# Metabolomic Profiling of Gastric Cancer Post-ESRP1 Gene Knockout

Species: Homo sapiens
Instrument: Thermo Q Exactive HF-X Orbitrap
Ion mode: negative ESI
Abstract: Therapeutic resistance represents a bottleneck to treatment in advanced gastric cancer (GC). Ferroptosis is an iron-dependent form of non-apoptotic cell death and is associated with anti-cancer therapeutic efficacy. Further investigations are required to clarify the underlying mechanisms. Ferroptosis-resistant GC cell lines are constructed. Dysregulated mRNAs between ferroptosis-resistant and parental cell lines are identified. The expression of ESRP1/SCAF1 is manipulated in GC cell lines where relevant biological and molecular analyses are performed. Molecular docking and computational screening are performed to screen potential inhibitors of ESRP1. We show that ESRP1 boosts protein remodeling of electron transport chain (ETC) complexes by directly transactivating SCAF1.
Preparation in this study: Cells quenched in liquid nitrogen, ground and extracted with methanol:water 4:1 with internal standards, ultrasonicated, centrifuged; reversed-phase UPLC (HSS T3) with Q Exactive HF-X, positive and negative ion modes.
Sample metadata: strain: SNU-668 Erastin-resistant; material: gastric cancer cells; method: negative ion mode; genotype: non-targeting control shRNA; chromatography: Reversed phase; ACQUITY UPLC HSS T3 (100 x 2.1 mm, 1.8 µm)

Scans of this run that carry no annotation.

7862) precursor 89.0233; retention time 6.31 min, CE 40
mz = [58.9442, 71.0128, 87.0077, 89.0233]
y = [2, 3, 2, 100]

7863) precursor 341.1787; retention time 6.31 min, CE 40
mz = [79.9562, 92.9264, 119.0478, 183.0105, 184.0147, 185.0080, 185.9958, 199.0061, 200.0122, 201.0121, 213.0217, 255.0729, 261.2209, 269.0869, 341.1819]
y = [2, 1, 1, 2, 2, 9, 1, 27, 6, 1, 1, 1, 3, 1, 100]

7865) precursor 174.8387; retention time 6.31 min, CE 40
mz = [61.9867, 69.9577, 116.9268, 174.8384]
y = [3, 2, 15, 100]

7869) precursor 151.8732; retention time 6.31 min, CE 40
mz = [78.9578, 87.9925, 92.9264, 94.9238, 118.8999, 120.8952, 151.8731]
y = [5, 4, 46, 80, 11, 9, 100]

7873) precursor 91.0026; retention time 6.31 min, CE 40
mz = [60.6255, 74.7763, 80.0609]
y = [100, 80, 86]

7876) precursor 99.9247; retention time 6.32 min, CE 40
mz = [99.9036, 99.9246]
y = [1, 100]

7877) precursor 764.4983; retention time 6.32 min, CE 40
mz = [61.9873, 78.9579, 168.0416, 224.0690, 253.2170, 254.2200, 255.2328, 301.2154, 303.0886, 303.2340, 478.2936, 714.5069, 715.5068]
y = [7, 7, 3, 2, 100, 14, 5, 6, 3, 2, 2, 41, 13]

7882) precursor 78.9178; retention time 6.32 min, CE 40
mz = [78.9177, 78.9582]
y = [100, 1]

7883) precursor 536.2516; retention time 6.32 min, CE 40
mz = [77.0950, 78.9580, 140.0110, 193.1447, 196.0361, 251.1242, 281.2481, 281.3193, 282.2507, 478.2928, 479.2894, 536.2504]
y = [2, 14, 7, 2, 8, 2, 100, 3, 16, 48, 10, 35]

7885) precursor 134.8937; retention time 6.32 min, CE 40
mz = [99.9247, 100.9250, 134.8938]
y = [5, 1, 100]

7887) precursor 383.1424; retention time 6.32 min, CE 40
mz = [92.9268, 183.0114, 184.0175, 188.1325, 212.0218, 212.0708, 303.0861, 325.1840, 326.1871, 327.1861, 383.1432]
y = [2, 25, 7, 2, 2, 4, 6, 100, 17, 2, 13]

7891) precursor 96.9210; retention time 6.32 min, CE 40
mz = [78.9576, 80.0828, 96.9210]
y = [48, 9, 100]

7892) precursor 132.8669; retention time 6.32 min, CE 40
mz = [92.0243, 97.9304, 99.9247, 100.9327, 101.9326, 107.0351, 115.9197, 116.9201, 116.9371, 117.9187, 118.8996, 132.8666]
y = [2, 4, 47, 17, 2, 2, 100, 14, 2, 3, 4, 40]

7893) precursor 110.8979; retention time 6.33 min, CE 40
mz = [68.9946, 83.0047, 110.8964]
y = [80, 43, 100]

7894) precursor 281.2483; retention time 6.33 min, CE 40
mz = [80.0696, 92.9267, 94.9235, 150.8858, 237.2261, 274.0383, 281.2486]
y = [1, 8, 2, 1, 2, 1, 100]

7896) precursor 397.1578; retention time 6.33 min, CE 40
mz = [130.0865, 143.1175, 170.0053, 183.0113, 184.0163, 197.0268, 302.2061, 303.1208, 339.1996, 339.2778, 340.2025, 341.1953, 397.1522]
y = [2, 4, 2, 29, 4, 2, 1, 1, 100, 1, 18, 2, 14]

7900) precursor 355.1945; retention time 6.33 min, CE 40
mz = [79.9562, 119.0490, 185.9981, 199.0064, 200.0111, 201.0042, 213.0218, 214.0306, 241.0525, 255.0697, 275.2377, 276.2431, 303.0825, 355.1944]
y = [2, 1, 2, 34, 4, 1, 2, 1, 1, 1, 3, 1, 1, 100]

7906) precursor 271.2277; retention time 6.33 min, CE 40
mz = [59.0127, 92.9269, 94.9243, 96.8677, 96.9209, 150.8833, 152.8827, 154.8784, 212.8351, 225.2212, 226.2248, 271.2280]
y = [22, 12, 35, 2, 11, 3, 7, 4, 4, 40, 6, 100]

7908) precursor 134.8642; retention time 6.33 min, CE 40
mz = [99.9247]
y = [100]

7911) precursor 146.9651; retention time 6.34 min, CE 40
mz = [61.9872, 146.9654]
y = [100, 1]

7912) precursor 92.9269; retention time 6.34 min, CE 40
mz = [70.6496, 84.6265, 92.9269]
y = [1, 1, 100]

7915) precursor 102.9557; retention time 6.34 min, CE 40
mz = [58.0978, 92.3940]
y = [100, 93]

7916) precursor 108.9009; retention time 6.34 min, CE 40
mz = [108.9012]
y = [100]

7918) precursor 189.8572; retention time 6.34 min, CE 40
mz = [61.9873, 143.8643, 144.8651, 145.8619, 161.8746, 163.8737, 189.8585]
y = [21, 100, 3, 15, 11, 2, 13]

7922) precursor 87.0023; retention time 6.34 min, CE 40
mz = [71.0127, 83.3579, 87.0023]
y = [3, 2, 100]

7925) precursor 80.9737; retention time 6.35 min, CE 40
mz = [80.9157, 80.9374]
y = [100, 1]

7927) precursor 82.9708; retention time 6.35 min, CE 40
mz = [57.6546, 78.7698]
y = [100, 96]

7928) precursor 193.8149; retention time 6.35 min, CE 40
mz = [158.8458, 160.8188, 160.8413, 160.8908, 193.8150]
y = [10, 2, 100, 1, 4]

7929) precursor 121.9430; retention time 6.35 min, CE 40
mz = [59.8007, 61.9872, 69.5755, 86.4432, 121.9441]
y = [2, 100, 2, 2, 3]

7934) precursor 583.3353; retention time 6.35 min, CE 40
mz = [61.9872, 198.1555, 281.2463, 303.0509, 303.1305, 583.3334]
y = [100, 2, 5, 4, 6, 3]

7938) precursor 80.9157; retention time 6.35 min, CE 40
mz = [80.9157, 80.9375]
y = [100, 1]

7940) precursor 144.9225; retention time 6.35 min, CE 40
mz = [61.9872, 100.9327, 115.9200]
y = [100, 2, 2]

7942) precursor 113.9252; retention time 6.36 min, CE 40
mz = [97.9301, 99.9247, 113.9251]
y = [11, 100, 34]

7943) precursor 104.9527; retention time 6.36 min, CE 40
mz = [71.3136, 80.0574, 89.0654]
y = [84, 100, 82]

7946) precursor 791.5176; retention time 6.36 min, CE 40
mz = [61.9872, 78.9583, 224.0675, 253.2162, 254.2200, 255.2334, 279.2328, 280.2367, 281.2482, 339.1925, 403.1041, 478.7469, 740.5236, 741.5253, 742.5231]
y = [100, 5, 2, 22, 6, 2, 29, 13, 4, 2, 2, 2, 12, 17, 4]

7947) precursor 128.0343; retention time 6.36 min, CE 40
mz = [54.5074, 54.7309, 54.8269, 61.9872, 68.6123, 70.7567, 128.0345]
y = [10, 10, 10, 87, 12, 9, 100]

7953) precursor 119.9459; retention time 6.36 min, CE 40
mz = [61.9872, 119.9455]
y = [100, 3]

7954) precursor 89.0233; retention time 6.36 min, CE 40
mz = [71.0125, 87.0078, 89.0233]
y = [3, 2, 100]

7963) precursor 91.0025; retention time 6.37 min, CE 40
mz = [57.6831, 63.9523]
y = [91, 100]

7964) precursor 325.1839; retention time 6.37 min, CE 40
mz = [119.0498, 170.0029, 183.0114, 184.0173, 185.0143, 197.0266, 198.0340, 239.0755, 325.1841]
y = [1, 1, 37, 7, 1, 1, 1, 1, 100]

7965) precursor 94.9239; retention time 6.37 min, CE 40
mz = [78.9581, 93.0322, 94.9240]
y = [7, 2, 100]

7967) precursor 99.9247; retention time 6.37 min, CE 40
mz = [60.0886, 81.8874, 83.9300, 99.9246]
y = [1, 1, 1, 100]

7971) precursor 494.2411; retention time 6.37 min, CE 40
mz = [78.9580, 140.0109, 152.9962, 164.8358, 196.0377, 204.8411, 222.8491, 239.2379, 240.2386, 257.2702, 267.2373, 269.2498, 303.0972, 375.2276, 436.2819, 436.4196, 437.2908, 494.2358]
y = [76, 32, 9, 5, 39, 4, 4, 25, 3, 4, 4, 6, 5, 6, 100, 4, 21, 44]

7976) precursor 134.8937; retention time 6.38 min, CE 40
mz = [99.9246, 134.8936]
y = [4, 100]

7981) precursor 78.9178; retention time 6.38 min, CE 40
mz = [78.9177, 78.9577]
y = [100, 1]

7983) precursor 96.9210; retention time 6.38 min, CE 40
mz = [78.9575, 79.9559, 96.9211]
y = [49, 10, 100]

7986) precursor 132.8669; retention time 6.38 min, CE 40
mz = [92.0237, 97.9302, 99.9246, 100.9326, 101.9329, 115.8993, 115.9196, 116.9198, 117.9187, 118.8995, 132.8669]
y = [1, 4, 43, 15, 2, 1, 100, 15, 2, 3, 36]

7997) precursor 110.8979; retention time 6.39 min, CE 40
mz = [51.6744, 68.9944, 110.8973]
y = [27, 73, 100]

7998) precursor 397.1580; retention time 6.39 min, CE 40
mz = [92.9267, 96.0087, 100.9319, 127.8692, 143.1205, 183.0112, 183.0440, 184.0188, 303.0743, 339.0647, 339.2000, 340.2029, 397.1535]
y = [2, 2, 2, 5, 2, 30, 3, 4, 2, 2, 100, 20, 12]

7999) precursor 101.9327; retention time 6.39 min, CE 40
mz = [80.1232, 101.9339]
y = [6, 100]

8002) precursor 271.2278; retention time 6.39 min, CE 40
mz = [92.9271, 94.9240, 197.1907, 221.1895, 223.2063, 225.2219, 226.2253, 253.2162, 271.2278]
y = [1, 2, 1, 1, 4, 56, 8, 1, 100]

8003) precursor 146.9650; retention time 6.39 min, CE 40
mz = [61.9872, 146.9641]
y = [100, 1]

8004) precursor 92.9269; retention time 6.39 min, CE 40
mz = [55.9479, 92.9269]
y = [1, 100]

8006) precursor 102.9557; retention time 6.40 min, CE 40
mz = [61.9873]
y = [100]

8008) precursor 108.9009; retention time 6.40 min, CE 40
mz = [55.8177, 80.0695, 94.3314, 104.4234, 108.9008]
y = [39, 34, 34, 31, 100]

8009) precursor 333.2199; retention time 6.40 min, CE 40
mz = [61.9871, 178.1571, 251.2365, 297.2427, 298.2465]
y = [23, 5, 26, 100, 13]

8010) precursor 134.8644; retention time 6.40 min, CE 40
mz = [99.9246]
y = [100]

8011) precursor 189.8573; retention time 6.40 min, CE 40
mz = [61.9872, 102.9491, 129.9138, 143.8643, 143.9022, 144.8671, 145.8619, 161.8755, 189.8566]
y = [18, 2, 2, 100, 3, 2, 14, 11, 12]

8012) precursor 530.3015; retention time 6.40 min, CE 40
mz = [61.9875, 78.9581, 92.9263, 104.9459, 165.1287, 224.0679, 253.2167, 255.2325, 256.2366, 305.2470, 480.3083, 480.4243, 481.3143, 490.1157]
y = [6, 17, 6, 5, 4, 6, 4, 100, 9, 5, 91, 2, 14, 4]

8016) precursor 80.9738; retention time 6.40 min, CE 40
mz = [80.9157, 80.9375]
y = [100, 1]
